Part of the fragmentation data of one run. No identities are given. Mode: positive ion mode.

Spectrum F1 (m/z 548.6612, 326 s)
{"mz": [349.178, 331.168, 233.067, 221.138, 210.116, 188.102, 177.112, 175.097, 166.088, 155.095, 146.093, 144.076, 134.090, 133.085, 124.084, 122.061, 111.072, 102.067],
 "intensity": [13.6, 15.6, 15.3, 15.7, 14.9, 13.4, 87.6, 12.1, 50.2, 15.3, 19.8, 72.3, 12.0, 100.0, 22.9, 12.2, 14.8, 18.1]}

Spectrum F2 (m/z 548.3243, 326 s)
{"mz": [221.139, 199.092, 196.084, 177.111, 175.096, 166.090, 157.082, 155.096, 146.094, 144.077, 137.069, 134.091, 133.085, 131.058, 129.100, 124.081, 102.066, 89.059],
 "intensity": [22.2, 9.5, 17.0, 51.3, 10.2, 15.4, 11.8, 28.9, 20.1, 22.5, 7.3, 8.2, 100.0, 12.8, 7.9, 19.0, 33.7, 10.3]}

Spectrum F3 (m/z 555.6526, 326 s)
{"mz": [525.282, 287.145, 221.135, 199.126, 188.103, 177.111, 166.088, 160.992, 159.103, 155.096, 147.036, 146.093, 144.074, 138.033, 133.086, 131.067, 124.079, 102.067],
 "intensity": [11.7, 17.5, 34.8, 16.3, 15.5, 98.3, 33.6, 11.7, 11.1, 14.0, 11.3, 33.3, 42.2, 11.9, 100.0, 21.9, 28.9, 19.3]}

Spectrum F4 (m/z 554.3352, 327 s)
{"mz": [419.223, 393.211, 350.186, 265.169, 232.126, 221.138, 188.104, 177.110, 175.096, 166.085, 155.097, 146.093, 144.076, 133.085, 124.079, 117.090, 113.058, 102.067],
 "intensity": [10.5, 8.3, 9.7, 20.5, 8.6, 12.4, 18.5, 73.3, 23.6, 15.7, 13.2, 16.4, 33.4, 100.0, 29.7, 9.6, 8.5, 35.8]}

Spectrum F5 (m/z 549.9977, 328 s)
{"mz": [494.009, 295.200, 265.165, 221.136, 196.083, 178.116, 177.110, 175.097, 155.098, 146.092, 144.074, 134.090, 133.085, 131.071, 124.081, 117.090, 113.061, 102.067],
 "intensity": [6.7, 7.1, 11.3, 12.3, 12.8, 9.0, 40.8, 11.5, 12.9, 18.7, 11.3, 6.6, 100.0, 15.3, 33.4, 9.0, 11.1, 38.6]}

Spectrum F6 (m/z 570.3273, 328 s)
{"mz": [525.282, 481.263, 284.134, 243.116, 210.112, 188.103, 177.111, 166.090, 155.099, 147.036, 144.077, 138.034, 136.073, 134.088, 133.085, 124.080, 115.078, 102.066],
 "intensity": [11.0, 17.0, 12.4, 13.3, 16.9, 20.4, 72.0, 29.4, 17.0, 12.6, 49.8, 13.6, 10.7, 14.6, 100.0, 36.7, 14.9, 26.7]}

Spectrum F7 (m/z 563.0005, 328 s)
{"mz": [481.262, 463.245, 419.220, 349.191, 196.083, 178.118, 177.111, 176.099, 166.089, 155.097, 146.091, 144.075, 139.049, 134.090, 133.086, 124.079, 122.064, 102.068],
 "intensity": [9.8, 10.6, 10.5, 13.5, 10.1, 11.1, 66.8, 9.9, 29.7, 17.7, 17.1, 13.3, 12.0, 10.8, 100.0, 35.8, 10.2, 32.1]}

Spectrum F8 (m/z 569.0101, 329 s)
{"mz": [525.285, 481.261, 221.137, 210.114, 188.102, 182.061, 178.116, 177.111, 174.071, 168.104, 166.088, 146.092, 144.077, 134.090, 133.085, 124.078, 117.092, 102.067],
 "intensity": [15.0, 14.3, 27.9, 25.9, 29.1, 14.5, 16.7, 100.0, 15.2, 20.6, 49.0, 29.4, 30.0, 20.3, 76.0, 38.1, 19.4, 34.1]}

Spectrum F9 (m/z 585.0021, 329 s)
{"mz": [558.011, 481.257, 331.170, 287.144, 265.166, 232.132, 221.136, 188.103, 178.116, 177.110, 175.084, 166.089, 160.044, 144.076, 138.032, 133.085, 131.062, 117.089],
 "intensity": [21.7, 15.2, 13.5, 16.2, 13.8, 18.9, 20.7, 31.1, 13.6, 75.0, 17.4, 50.7, 17.5, 55.9, 14.1, 100.0, 14.8, 14.9]}

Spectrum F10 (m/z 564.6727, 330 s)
{"mz": [552.333, 221.138, 199.126, 199.099, 188.097, 177.111, 175.096, 159.080, 155.098, 146.092, 144.076, 142.090, 133.085, 131.069, 124.080, 117.092, 111.072, 102.067],
 "intensity": [8.1, 9.2, 16.1, 9.2, 7.0, 52.7, 14.5, 7.1, 35.4, 34.0, 23.1, 9.2, 100.0, 10.0, 25.0, 14.5, 12.8, 53.7]}

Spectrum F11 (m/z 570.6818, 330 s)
{"mz": [265.162, 261.127, 221.138, 190.119, 178.119, 177.111, 168.108, 166.088, 164.102, 155.097, 146.093, 144.077, 134.087, 133.085, 131.070, 124.081, 115.076, 102.066],
 "intensity": [5.7, 5.7, 10.7, 7.0, 6.1, 53.3, 6.8, 11.7, 5.8, 13.1, 10.3, 13.5, 9.2, 100.0, 7.0, 8.5, 6.5, 9.5]}

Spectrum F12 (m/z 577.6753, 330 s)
{"mz": [523.266, 349.186, 335.942, 262.128, 221.138, 210.115, 188.102, 177.110, 175.090, 168.107, 166.090, 155.097, 146.095, 144.076, 134.088, 133.085, 124.080, 102.066],
 "intensity": [10.5, 8.7, 9.0, 9.4, 18.7, 17.5, 23.2, 74.9, 11.4, 8.8, 14.1, 14.6, 14.8, 29.6, 11.4, 100.0, 15.6, 25.6]}

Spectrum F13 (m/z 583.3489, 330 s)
{"mz": [558.015, 551.294, 243.124, 221.138, 210.115, 199.126, 188.102, 178.117, 177.111, 175.095, 168.104, 166.088, 146.092, 144.078, 133.085, 124.082, 117.090, 102.067],
 "intensity": [28.7, 12.6, 12.9, 16.5, 16.6, 13.1, 19.2, 12.5, 91.7, 20.9, 12.6, 42.7, 12.4, 43.0, 100.0, 16.7, 12.3, 46.9]}

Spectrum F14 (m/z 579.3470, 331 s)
{"mz": [265.159, 221.137, 199.127, 178.111, 177.110, 175.096, 166.092, 156.099, 155.098, 146.092, 144.074, 135.104, 134.090, 133.085, 131.069, 124.081, 111.075, 102.067],
 "intensity": [6.8, 12.9, 6.7, 13.5, 39.8, 6.3, 12.1, 10.2, 16.0, 23.2, 15.9, 6.9, 8.3, 100.0, 8.3, 31.7, 7.1, 43.1]}

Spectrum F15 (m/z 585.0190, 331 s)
{"mz": [525.287, 349.180, 305.154, 235.091, 221.135, 188.102, 178.114, 177.111, 175.096, 168.108, 166.088, 155.097, 146.092, 144.078, 133.085, 131.069, 124.081, 102.067],
 "intensity": [12.1, 13.3, 10.1, 9.5, 30.4, 16.8, 11.6, 84.6, 12.2, 17.2, 14.6, 21.8, 32.4, 45.3, 100.0, 9.0, 45.6, 38.7]}

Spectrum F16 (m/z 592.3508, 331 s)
{"mz": [463.258, 283.174, 265.162, 232.129, 221.138, 196.087, 188.102, 177.112, 166.088, 155.099, 152.059, 147.116, 146.091, 144.076, 138.031, 133.085, 124.080, 102.066],
 "intensity": [18.9, 17.9, 18.2, 17.8, 59.4, 20.1, 18.0, 83.6, 66.8, 27.6, 15.8, 14.4, 32.0, 59.8, 16.2, 100.0, 27.1, 22.5]}

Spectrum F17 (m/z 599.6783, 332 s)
{"mz": [551.305, 507.281, 221.138, 210.117, 204.070, 188.102, 178.113, 177.111, 168.107, 166.090, 160.044, 147.036, 146.089, 144.076, 137.062, 133.086, 124.078, 122.063],
 "intensity": [14.8, 14.7, 34.3, 20.6, 22.2, 32.3, 13.7, 100.0, 12.8, 84.2, 18.5, 18.3, 17.7, 67.6, 18.8, 77.3, 14.0, 13.3]}

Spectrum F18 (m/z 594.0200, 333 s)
{"mz": [440.293, 287.148, 265.164, 223.153, 221.139, 188.101, 178.111, 177.111, 175.093, 168.105, 166.087, 155.099, 146.092, 134.088, 133.085, 124.078, 111.074, 102.067],
 "intensity": [6.3, 5.9, 5.4, 5.8, 9.8, 7.3, 10.7, 59.3, 5.9, 11.4, 6.5, 22.7, 19.3, 8.7, 100.0, 27.3, 8.8, 37.1]}

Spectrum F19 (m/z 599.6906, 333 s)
{"mz": [569.311, 481.256, 437.232, 419.224, 349.184, 222.134, 215.127, 188.101, 177.112, 166.088, 155.098, 146.093, 144.077, 134.087, 133.085, 131.069, 124.079, 102.065],
 "intensity": [8.6, 10.6, 11.7, 8.0, 9.1, 8.4, 8.2, 12.9, 70.5, 15.4, 8.9, 18.4, 19.6, 9.9, 100.0, 14.4, 19.2, 36.0]}

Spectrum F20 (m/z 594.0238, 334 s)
{"mz": [331.213, 313.203, 285.997, 247.062, 221.138, 178.115, 177.112, 175.100, 168.106, 155.101, 146.091, 136.075, 133.085, 124.081, 120.082, 115.072, 111.074, 102.069],
 "intensity": [31.0, 11.2, 11.5, 11.3, 11.3, 12.8, 82.9, 18.8, 23.4, 39.2, 25.7, 23.4, 100.0, 57.0, 13.5, 17.6, 11.6, 78.5]}

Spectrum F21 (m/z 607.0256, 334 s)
{"mz": [267.177, 221.136, 188.098, 178.114, 177.111, 168.107, 166.091, 159.102, 155.099, 146.092, 144.079, 137.061, 134.089, 133.085, 131.072, 124.080, 102.067, 89.058],
 "intensity": [7.8, 12.1, 10.3, 7.7, 74.7, 15.0, 22.2, 10.1, 19.7, 24.0, 11.5, 14.8, 9.5, 100.0, 11.8, 55.1, 36.9, 10.0]}

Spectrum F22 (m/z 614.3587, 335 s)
{"mz": [525.288, 507.278, 437.233, 265.163, 221.138, 210.113, 199.125, 188.103, 177.112, 168.107, 166.090, 155.100, 146.094, 144.076, 134.089, 133.085, 124.080, 102.067],
 "intensity": [10.6, 14.1, 17.9, 11.2, 20.3, 10.7, 16.1, 26.5, 93.5, 13.9, 41.8, 20.1, 19.8, 74.0, 21.9, 100.0, 41.8, 41.9]}

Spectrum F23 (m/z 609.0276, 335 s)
{"mz": [607.326, 221.137, 199.123, 188.100, 179.127, 177.111, 168.102, 166.092, 155.098, 146.091, 134.090, 133.085, 131.069, 124.080, 117.090, 111.071, 103.073, 102.066],
 "intensity": [12.7, 13.8, 12.5, 17.5, 7.5, 63.4, 8.3, 15.5, 54.8, 12.8, 7.9, 100.0, 10.6, 50.2, 10.7, 17.8, 8.4, 46.1]}

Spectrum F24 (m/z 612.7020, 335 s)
{"mz": [567.294, 287.147, 243.116, 221.138, 188.100, 177.111, 168.102, 166.091, 159.098, 155.097, 146.094, 144.076, 134.092, 133.085, 131.068, 124.080, 115.074, 102.067],
 "intensity": [8.6, 8.3, 11.0, 27.8, 9.6, 58.4, 12.2, 19.0, 10.9, 30.4, 38.6, 21.6, 15.7, 100.0, 9.8, 36.0, 14.2, 64.7]}

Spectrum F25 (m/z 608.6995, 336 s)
{"mz": [385.216, 342.247, 276.147, 235.100, 221.137, 199.125, 188.100, 187.103, 177.111, 175.095, 168.104, 157.086, 155.097, 134.088, 133.085, 124.081, 102.067, 79.086],
 "intensity": [7.8, 8.5, 7.7, 7.2, 18.2, 10.9, 10.5, 7.4, 60.7, 16.1, 13.0, 8.0, 47.4, 15.6, 100.0, 30.7, 42.3, 7.4]}

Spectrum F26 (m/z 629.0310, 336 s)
{"mz": [629.024, 614.343, 481.254, 283.179, 265.162, 232.128, 221.136, 188.102, 177.111, 168.104, 167.092, 166.089, 146.093, 144.076, 133.084, 124.080, 117.092, 102.067],
 "intensity": [8.7, 8.9, 8.7, 11.6, 9.3, 9.4, 16.3, 28.6, 63.0, 9.0, 10.2, 35.0, 28.9, 38.1, 100.0, 28.3, 11.2, 16.8]}

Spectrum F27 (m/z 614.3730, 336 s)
{"mz": [481.253, 236.770, 221.135, 178.119, 177.110, 175.092, 168.102, 166.094, 155.122, 146.106, 144.074, 136.075, 133.085, 124.081, 111.071, 103.065, 102.065, 90.076],
 "intensity": [15.6, 17.6, 26.5, 14.9, 65.8, 13.3, 12.1, 14.1, 12.8, 14.3, 17.2, 18.1, 100.0, 12.6, 20.6, 12.1, 58.4, 14.8]}

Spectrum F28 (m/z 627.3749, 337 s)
{"mz": [625.031, 624.029, 613.331, 569.311, 542.010, 221.138, 199.121, 188.103, 177.112, 166.089, 155.097, 146.094, 144.075, 134.087, 133.085, 124.080, 117.092, 102.067],
 "intensity": [18.2, 66.7, 12.7, 9.0, 9.7, 30.7, 13.3, 10.3, 72.9, 16.9, 26.2, 19.7, 19.2, 16.0, 100.0, 36.4, 13.1, 34.5]}

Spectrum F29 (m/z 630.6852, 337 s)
{"mz": [629.018, 551.286, 481.248, 305.144, 221.133, 188.099, 178.109, 177.106, 175.091, 166.084, 155.096, 146.089, 138.027, 133.082, 129.098, 124.077, 117.088, 102.063],
 "intensity": [12.4, 13.0, 12.2, 12.5, 33.5, 17.4, 12.3, 86.4, 15.1, 14.4, 16.6, 36.4, 13.0, 100.0, 12.8, 34.4, 13.8, 46.6]}

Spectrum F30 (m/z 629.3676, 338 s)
{"mz": [569.296, 437.222, 349.171, 254.136, 244.111, 226.106, 221.135, 201.109, 177.107, 166.084, 155.092, 146.092, 144.073, 134.086, 133.083, 124.076, 111.082, 102.064],
 "intensity": [9.7, 15.1, 9.1, 10.1, 8.9, 11.9, 9.5, 8.9, 59.5, 16.0, 13.7, 14.7, 31.3, 17.4, 100.0, 34.9, 8.7, 24.2]}

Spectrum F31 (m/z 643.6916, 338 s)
{"mz": [602.005, 437.222, 222.135, 221.131, 219.120, 199.121, 190.113, 177.107, 175.091, 168.102, 166.084, 155.095, 146.089, 144.072, 137.057, 133.081, 124.078, 102.066],
 "intensity": [20.0, 14.2, 9.7, 32.9, 11.9, 11.0, 11.0, 50.7, 12.7, 16.3, 36.4, 24.6, 31.2, 43.1, 10.4, 100.0, 19.7, 24.2]}

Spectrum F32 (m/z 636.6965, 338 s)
{"mz": [276.147, 232.122, 221.132, 210.115, 199.117, 177.106, 175.087, 159.098, 155.093, 146.089, 144.073, 134.085, 133.083, 131.063, 124.077, 117.088, 111.070, 102.064],
 "intensity": [8.3, 7.5, 13.5, 8.8, 14.0, 61.3, 10.3, 9.4, 24.2, 14.6, 14.9, 10.7, 100.0, 7.9, 32.5, 7.6, 9.2, 37.5]}

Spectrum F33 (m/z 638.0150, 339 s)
{"mz": [601.985, 437.210, 371.210, 349.191, 177.101, 155.090, 146.085, 144.069, 134.081, 133.077, 131.059, 129.093, 124.073, 117.085, 113.054, 110.065, 102.062, 89.053],
 "intensity": [21.3, 6.4, 7.2, 7.5, 54.6, 17.5, 26.5, 9.7, 10.8, 100.0, 8.5, 7.2, 45.8, 6.6, 11.5, 10.7, 54.0, 6.6]}

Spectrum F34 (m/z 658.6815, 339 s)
{"mz": [601.988, 437.221, 265.147, 221.126, 210.103, 204.061, 190.105, 188.092, 177.101, 168.096, 166.079, 146.085, 144.068, 133.078, 131.062, 113.055, 102.074, 102.060],
 "intensity": [21.4, 14.5, 11.6, 44.7, 14.7, 17.2, 13.0, 17.6, 82.7, 21.1, 56.4, 23.9, 40.6, 100.0, 11.4, 18.9, 12.9, 18.2]}

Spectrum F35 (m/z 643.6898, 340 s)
{"mz": [601.982, 526.257, 455.954, 375.185, 309.174, 221.126, 199.110, 177.100, 166.081, 155.088, 146.084, 144.068, 136.069, 133.078, 125.082, 124.072, 111.069, 102.061],
 "intensity": [26.6, 20.5, 15.0, 15.0, 16.3, 25.3, 17.6, 100.0, 17.9, 26.0, 66.1, 20.0, 16.9, 85.7, 14.2, 34.8, 17.5, 37.1]}

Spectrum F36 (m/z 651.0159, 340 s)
{"mz": [481.230, 283.157, 254.131, 243.132, 221.126, 178.103, 177.101, 175.086, 166.081, 155.090, 146.084, 144.066, 142.083, 134.080, 133.077, 131.061, 124.074, 102.061],
 "intensity": [6.8, 6.7, 7.1, 6.0, 24.3, 6.6, 50.7, 10.4, 8.7, 29.5, 13.8, 12.1, 7.4, 12.7, 100.0, 8.7, 37.3, 26.3]}

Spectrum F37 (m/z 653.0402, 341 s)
{"mz": [391.173, 336.159, 313.186, 221.128, 199.122, 188.098, 177.105, 155.094, 146.086, 144.071, 134.086, 133.082, 131.065, 129.098, 124.078, 117.085, 111.069, 102.064],
 "intensity": [8.4, 9.0, 8.7, 11.2, 9.0, 11.4, 40.2, 19.7, 10.1, 11.5, 10.8, 100.0, 8.6, 13.2, 20.6, 8.5, 15.7, 60.7]}

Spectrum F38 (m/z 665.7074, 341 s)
{"mz": [623.014, 622.009, 539.984, 265.162, 221.129, 210.112, 188.098, 178.113, 177.106, 166.083, 159.108, 155.094, 146.088, 144.071, 135.094, 133.081, 124.076, 102.064],
 "intensity": [15.5, 99.4, 6.6, 8.7, 16.5, 6.8, 7.3, 9.5, 41.4, 8.0, 6.6, 15.1, 25.8, 14.3, 6.0, 100.0, 20.7, 42.6]}

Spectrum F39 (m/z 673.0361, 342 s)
{"mz": [525.269, 481.256, 393.186, 254.130, 232.130, 221.131, 199.118, 188.094, 178.110, 177.106, 168.100, 166.083, 146.088, 144.072, 133.081, 131.065, 124.077, 102.064],
 "intensity": [11.6, 15.8, 11.1, 10.3, 9.7, 23.7, 19.9, 17.2, 17.7, 46.5, 18.6, 22.8, 16.0, 19.4, 100.0, 11.5, 21.5, 23.7]}

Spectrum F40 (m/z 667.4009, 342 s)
{"mz": [623.029, 622.027, 540.006, 218.099, 199.121, 188.103, 177.112, 175.096, 155.100, 146.094, 144.078, 134.090, 133.085, 129.098, 124.080, 120.082, 117.089, 102.067],
 "intensity": [25.0, 100.0, 8.2, 6.3, 4.9, 5.1, 34.2, 6.6, 14.1, 13.4, 6.8, 4.6, 53.0, 5.0, 18.2, 4.7, 6.6, 28.9]}

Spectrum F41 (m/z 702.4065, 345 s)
{"mz": [644.011, 395.221, 265.164, 222.132, 221.137, 210.116, 199.096, 188.102, 177.111, 166.086, 155.099, 144.077, 136.075, 133.086, 124.079, 120.081, 110.074, 102.067],
 "intensity": [33.2, 18.6, 17.7, 16.8, 46.2, 16.0, 14.2, 18.2, 98.0, 66.0, 20.3, 31.4, 18.1, 100.0, 51.3, 16.4, 21.6, 34.4]}

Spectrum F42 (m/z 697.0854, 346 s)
{"mz": [622.026, 621.316, 606.784, 601.259, 585.282, 374.197, 350.201, 243.160, 177.112, 164.102, 155.098, 146.094, 144.077, 133.085, 124.079, 120.082, 111.072, 102.066],
 "intensity": [23.5, 14.8, 16.6, 15.5, 15.7, 17.4, 17.2, 16.6, 69.3, 16.3, 22.9, 22.0, 26.6, 100.0, 49.4, 17.4, 20.9, 39.9]}

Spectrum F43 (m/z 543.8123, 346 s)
{"mz": [437.230, 233.067, 221.137, 190.119, 188.101, 178.117, 177.111, 174.071, 168.107, 166.089, 160.047, 147.038, 146.093, 144.076, 138.031, 133.085, 124.081, 102.067],
 "intensity": [19.6, 16.1, 20.2, 20.9, 30.2, 19.6, 96.1, 31.6, 16.7, 28.6, 16.3, 17.6, 23.1, 44.3, 33.8, 100.0, 46.3, 40.8]}

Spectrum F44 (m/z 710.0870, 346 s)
{"mz": [265.168, 221.135, 219.125, 199.126, 177.111, 175.096, 168.104, 155.099, 146.092, 137.063, 134.089, 133.085, 131.067, 129.101, 124.080, 111.070, 110.074, 102.068],
 "intensity": [11.8, 20.5, 10.9, 14.8, 54.6, 10.2, 12.3, 27.0, 27.1, 11.7, 11.9, 100.0, 13.2, 10.3, 25.3, 15.2, 9.9, 12.9]}

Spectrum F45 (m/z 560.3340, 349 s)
{"mz": [481.259, 393.210, 349.181, 222.144, 221.137, 210.115, 199.123, 188.104, 177.111, 168.108, 166.088, 155.097, 146.092, 144.077, 133.085, 131.068, 124.080, 102.067],
 "intensity": [11.2, 13.0, 9.0, 7.8, 16.7, 8.6, 12.3, 10.0, 51.7, 9.9, 9.7, 11.9, 26.7, 14.7, 100.0, 9.3, 25.1, 32.4]}

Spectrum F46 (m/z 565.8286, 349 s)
{"mz": [437.230, 239.150, 221.138, 188.102, 178.115, 177.111, 175.092, 174.072, 168.104, 166.089, 155.098, 146.092, 144.075, 134.091, 133.085, 131.069, 124.080, 102.067],
 "intensity": [9.2, 9.1, 14.8, 10.0, 11.4, 74.6, 9.6, 10.7, 10.0, 23.4, 16.4, 30.5, 38.7, 8.5, 100.0, 12.5, 32.7, 41.7]}

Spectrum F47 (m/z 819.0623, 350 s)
{"mz": [465.231, 438.227, 436.225, 408.236, 365.191, 354.161, 337.195, 319.166, 318.166, 222.115, 221.110, 211.143, 209.101, 199.107, 181.104, 159.112, 120.082, 110.070],
 "intensity": [15.7, 15.3, 19.3, 13.6, 50.9, 13.5, 24.3, 22.3, 100.0, 12.9, 32.9, 12.7, 23.5, 67.1, 24.2, 25.5, 22.2, 14.2]}

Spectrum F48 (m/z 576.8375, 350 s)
{"mz": [525.286, 481.264, 254.144, 232.126, 221.140, 190.121, 188.102, 177.111, 175.097, 168.105, 166.090, 155.098, 146.093, 144.076, 137.062, 133.085, 124.079, 102.067],
 "intensity": [15.1, 13.9, 13.4, 19.7, 23.5, 13.3, 15.9, 78.7, 16.5, 14.1, 43.8, 31.2, 37.6, 75.6, 24.2, 100.0, 46.5, 50.9]}

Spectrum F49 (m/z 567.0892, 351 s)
{"mz": [349.174, 221.136, 196.083, 190.117, 177.111, 175.093, 168.107, 166.087, 155.099, 152.057, 146.093, 144.077, 133.085, 131.067, 124.080, 117.089, 115.074, 102.067],
 "intensity": [6.1, 15.0, 5.7, 8.8, 71.0, 9.0, 11.2, 5.9, 17.1, 7.7, 20.9, 17.8, 100.0, 8.6, 26.1, 7.7, 5.8, 64.1]}

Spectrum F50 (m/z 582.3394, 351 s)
{"mz": [569.311, 437.229, 393.209, 221.138, 210.117, 199.094, 182.057, 177.111, 166.090, 161.064, 155.099, 147.035, 146.093, 144.076, 138.033, 133.085, 124.080, 102.067],
 "intensity": [11.9, 14.9, 24.7, 25.2, 13.5, 11.4, 14.0, 77.8, 41.2, 12.7, 12.7, 16.2, 28.9, 62.4, 18.1, 100.0, 36.7, 50.6]}

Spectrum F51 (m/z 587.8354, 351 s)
{"mz": [558.013, 393.206, 375.197, 232.127, 221.138, 188.103, 178.114, 177.110, 174.072, 166.089, 155.098, 147.037, 146.093, 144.076, 138.032, 133.086, 124.080, 102.067],
 "intensity": [14.4, 11.5, 13.9, 17.9, 14.6, 25.8, 18.1, 61.3, 13.0, 47.3, 12.3, 15.4, 41.4, 67.7, 16.3, 100.0, 34.2, 30.9]}

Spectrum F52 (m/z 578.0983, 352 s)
{"mz": [331.173, 221.136, 199.124, 178.115, 177.111, 175.094, 168.108, 155.097, 146.092, 144.077, 142.090, 138.029, 134.089, 133.085, 131.070, 124.080, 117.090, 102.067],
 "intensity": [5.1, 7.0, 7.6, 4.8, 41.3, 4.6, 8.3, 13.7, 22.6, 10.6, 4.7, 6.1, 6.7, 100.0, 10.7, 32.0, 5.2, 41.7]}

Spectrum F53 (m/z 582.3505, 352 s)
{"mz": [393.205, 221.137, 188.100, 178.113, 177.113, 175.098, 168.107, 166.088, 155.098, 146.093, 144.076, 133.085, 131.071, 125.076, 124.080, 117.091, 111.072, 102.067],
 "intensity": [14.8, 12.6, 8.1, 11.2, 60.2, 8.1, 12.2, 11.0, 12.0, 29.3, 31.9, 100.0, 10.2, 7.3, 30.2, 8.5, 8.3, 34.1]}

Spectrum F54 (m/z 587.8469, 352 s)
{"mz": [558.014, 221.137, 188.102, 178.113, 177.111, 168.105, 166.089, 159.100, 155.098, 146.093, 144.076, 138.032, 134.088, 133.085, 124.080, 117.089, 113.060, 102.067],
 "intensity": [19.0, 25.5, 9.9, 17.3, 67.8, 18.6, 25.6, 9.6, 17.0, 27.3, 21.4, 10.1, 20.6, 100.0, 35.0, 9.1, 12.7, 61.0]}

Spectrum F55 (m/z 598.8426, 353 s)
{"mz": [221.138, 210.114, 204.073, 188.103, 182.056, 177.112, 168.105, 166.089, 160.045, 155.098, 151.060, 146.094, 144.077, 138.033, 133.085, 124.080, 111.073, 102.067],
 "intensity": [17.6, 21.5, 10.0, 31.7, 12.1, 60.3, 26.1, 41.1, 11.5, 18.5, 11.0, 18.8, 49.0, 17.3, 100.0, 38.5, 12.0, 27.4]}

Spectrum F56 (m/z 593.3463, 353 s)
{"mz": [375.201, 232.134, 221.137, 190.118, 188.104, 177.111, 174.077, 168.107, 166.089, 157.082, 155.096, 146.093, 144.077, 134.089, 133.085, 124.081, 111.071, 102.067],
 "intensity": [8.2, 9.5, 16.9, 7.8, 8.0, 74.3, 9.3, 14.8, 16.6, 8.0, 25.1, 16.7, 30.6, 8.3, 100.0, 36.5, 12.9, 39.1]}

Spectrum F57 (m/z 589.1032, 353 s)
{"mz": [558.015, 221.138, 196.087, 188.099, 178.114, 177.111, 175.096, 168.105, 166.089, 155.098, 152.055, 146.093, 144.076, 133.086, 131.071, 124.080, 117.090, 102.067],
 "intensity": [6.4, 11.9, 6.8, 7.0, 6.4, 53.0, 9.1, 12.3, 17.5, 18.9, 8.1, 27.5, 9.0, 100.0, 6.2, 47.4, 7.3, 72.6]}

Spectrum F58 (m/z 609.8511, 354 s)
{"mz": [525.285, 437.234, 349.182, 232.129, 221.137, 210.114, 188.101, 178.115, 177.111, 166.089, 160.043, 155.100, 146.094, 144.076, 138.033, 133.085, 124.080, 102.068],
 "intensity": [11.6, 13.4, 12.8, 13.0, 29.3, 11.7, 39.5, 12.9, 77.4, 44.6, 15.2, 15.3, 18.0, 69.6, 16.2, 100.0, 28.4, 18.4]}

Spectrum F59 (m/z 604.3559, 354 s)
{"mz": [393.213, 375.190, 347.169, 265.162, 235.087, 221.137, 188.101, 178.115, 177.111, 175.096, 168.106, 166.088, 155.099, 146.094, 144.076, 133.086, 124.080, 102.067],
 "intensity": [8.3, 7.6, 7.9, 9.2, 7.0, 14.2, 27.9, 8.2, 63.8, 8.3, 9.9, 14.2, 17.0, 28.4, 31.4, 100.0, 38.7, 35.7]}

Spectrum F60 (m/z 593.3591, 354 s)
{"mz": [591.332, 393.204, 221.135, 219.120, 199.120, 188.101, 177.111, 168.104, 155.095, 146.093, 144.076, 137.062, 135.086, 134.090, 133.085, 124.081, 111.076, 102.067],
 "intensity": [15.0, 8.5, 15.2, 9.1, 15.0, 15.1, 59.1, 9.7, 20.4, 22.8, 23.9, 12.0, 9.8, 10.7, 100.0, 21.7, 12.4, 59.7]}

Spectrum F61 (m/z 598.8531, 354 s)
{"mz": [375.200, 265.165, 232.124, 221.139, 178.114, 177.111, 168.106, 166.089, 155.098, 146.092, 144.077, 134.088, 133.085, 131.070, 124.081, 117.089, 102.068, 89.060],
 "intensity": [4.8, 5.3, 6.2, 9.1, 5.2, 63.4, 4.9, 9.8, 20.2, 25.8, 7.6, 5.2, 100.0, 7.8, 33.5, 6.4, 48.2, 4.9]}

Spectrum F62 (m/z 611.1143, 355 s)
{"mz": [525.282, 265.165, 221.140, 210.117, 188.103, 178.114, 177.112, 174.074, 166.090, 155.098, 146.093, 144.076, 137.064, 133.086, 124.081, 117.091, 115.075, 102.067],
 "intensity": [5.5, 6.3, 18.8, 6.6, 5.2, 7.6, 49.5, 6.1, 14.1, 15.6, 23.9, 17.5, 5.5, 100.0, 40.1, 5.1, 5.8, 51.2]}

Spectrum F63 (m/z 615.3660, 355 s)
{"mz": [437.232, 349.182, 221.139, 210.114, 199.125, 188.101, 178.114, 177.111, 175.094, 168.106, 166.089, 155.099, 146.093, 144.077, 134.089, 133.086, 124.080, 102.067],
 "intensity": [11.5, 8.3, 22.1, 14.0, 10.0, 17.3, 9.6, 74.4, 8.9, 12.8, 17.0, 23.4, 39.6, 46.1, 9.2, 100.0, 41.0, 53.3]}

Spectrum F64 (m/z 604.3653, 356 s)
{"mz": [437.245, 349.181, 221.142, 199.095, 188.102, 177.112, 166.088, 160.042, 159.100, 155.097, 146.093, 144.076, 141.100, 136.073, 133.085, 129.099, 124.081, 102.067],
 "intensity": [17.4, 16.3, 22.1, 15.1, 19.6, 100.0, 36.6, 19.8, 18.8, 37.1, 24.0, 37.5, 21.4, 18.2, 94.7, 16.0, 64.5, 79.0]}

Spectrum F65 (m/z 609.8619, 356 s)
{"mz": [221.137, 188.099, 178.115, 177.111, 166.088, 159.103, 155.096, 146.093, 144.076, 134.087, 133.086, 131.070, 125.085, 124.080, 122.062, 117.091, 111.072, 102.067],
 "intensity": [8.1, 4.8, 5.1, 36.9, 8.3, 7.3, 21.3, 22.7, 10.3, 5.5, 100.0, 5.1, 4.6, 35.3, 4.1, 9.5, 6.5, 31.1]}

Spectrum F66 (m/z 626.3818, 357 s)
{"mz": [624.037, 623.036, 541.012, 393.210, 221.139, 188.103, 177.113, 168.107, 166.091, 155.101, 146.094, 144.077, 134.090, 133.086, 131.070, 124.081, 117.093, 102.067],
 "intensity": [37.7, 100.0, 10.3, 5.7, 11.4, 5.7, 38.9, 12.0, 12.9, 14.1, 22.4, 21.1, 7.0, 70.3, 5.9, 29.1, 5.5, 37.5]}

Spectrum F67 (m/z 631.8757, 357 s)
{"mz": [254.141, 221.139, 210.116, 199.125, 190.121, 188.104, 177.113, 175.096, 168.108, 166.090, 155.098, 146.094, 144.077, 134.091, 133.086, 131.067, 124.081, 102.068],
 "intensity": [6.7, 18.2, 9.9, 7.4, 8.7, 18.1, 79.9, 11.9, 12.5, 17.5, 16.6, 28.5, 27.1, 9.8, 100.0, 8.1, 37.8, 27.7]}

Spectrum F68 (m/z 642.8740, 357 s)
{"mz": [602.027, 437.237, 265.164, 254.143, 232.129, 221.139, 210.117, 188.103, 177.112, 175.094, 166.091, 146.095, 144.078, 137.063, 134.090, 133.086, 124.082, 102.068],
 "intensity": [11.9, 11.9, 12.2, 11.7, 14.7, 27.4, 18.9, 33.4, 82.3, 16.0, 45.6, 28.9, 66.9, 11.4, 10.8, 100.0, 29.2, 28.1]}

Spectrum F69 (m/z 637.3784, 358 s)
{"mz": [393.209, 349.184, 221.139, 199.125, 190.119, 188.103, 178.116, 177.113, 175.095, 168.107, 166.091, 155.100, 146.095, 144.078, 134.089, 133.087, 124.081, 102.068],
 "intensity": [7.3, 9.4, 20.2, 6.6, 9.3, 8.0, 9.7, 55.8, 9.6, 11.2, 18.5, 12.2, 23.9, 40.4, 12.0, 100.0, 28.8, 22.8]}

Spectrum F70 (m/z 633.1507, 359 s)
{"mz": [221.144, 210.127, 178.120, 177.117, 175.099, 168.112, 166.095, 155.104, 146.098, 144.080, 134.092, 133.090, 131.074, 124.084, 117.093, 113.062, 111.076, 102.070],
 "intensity": [5.7, 3.9, 4.2, 34.6, 6.6, 4.7, 4.7, 21.3, 19.4, 8.4, 8.7, 100.0, 6.5, 33.8, 7.4, 3.6, 6.3, 50.8]}

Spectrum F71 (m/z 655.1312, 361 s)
{"mz": [221.135, 199.120, 190.116, 178.110, 177.108, 175.092, 168.101, 166.088, 155.095, 146.090, 144.073, 134.086, 133.083, 131.067, 124.078, 117.089, 115.073, 102.065],
 "intensity": [7.8, 4.1, 4.7, 6.7, 56.9, 11.3, 6.7, 9.3, 17.4, 17.8, 5.9, 6.2, 100.0, 6.0, 39.6, 6.0, 5.2, 38.5]}

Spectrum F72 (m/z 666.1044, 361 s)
{"mz": [621.981, 221.121, 188.090, 178.102, 177.099, 175.084, 168.094, 166.078, 155.088, 146.083, 144.065, 134.079, 133.076, 131.060, 124.072, 117.083, 111.064, 102.060],
 "intensity": [8.2, 11.3, 3.7, 5.2, 47.7, 6.9, 6.0, 4.4, 19.2, 21.3, 9.6, 5.2, 100.0, 7.3, 38.3, 5.8, 4.8, 47.5]}

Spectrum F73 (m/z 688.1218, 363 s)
{"mz": [221.124, 199.112, 188.091, 178.103, 177.101, 175.084, 168.095, 166.080, 159.090, 155.088, 146.084, 144.068, 134.080, 133.077, 124.072, 117.083, 113.052, 102.061],
 "intensity": [10.4, 5.6, 6.4, 4.6, 56.1, 5.7, 8.8, 10.7, 5.5, 22.0, 23.5, 10.9, 7.9, 100.0, 39.8, 7.7, 4.7, 42.6]}

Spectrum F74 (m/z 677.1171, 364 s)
{"mz": [265.149, 221.123, 190.102, 177.101, 168.095, 166.080, 159.088, 155.087, 146.085, 144.068, 133.077, 131.059, 129.096, 124.073, 120.073, 117.084, 113.055, 102.061],
 "intensity": [8.0, 5.6, 5.8, 46.8, 9.8, 9.0, 6.6, 22.0, 38.9, 29.8, 100.0, 8.4, 8.1, 31.4, 10.9, 14.1, 11.7, 50.6]}

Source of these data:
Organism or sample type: Homo sapiens
Mass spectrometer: maXis
Method: aqueous extract, maXis
Material: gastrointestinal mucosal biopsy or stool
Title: Human dataset
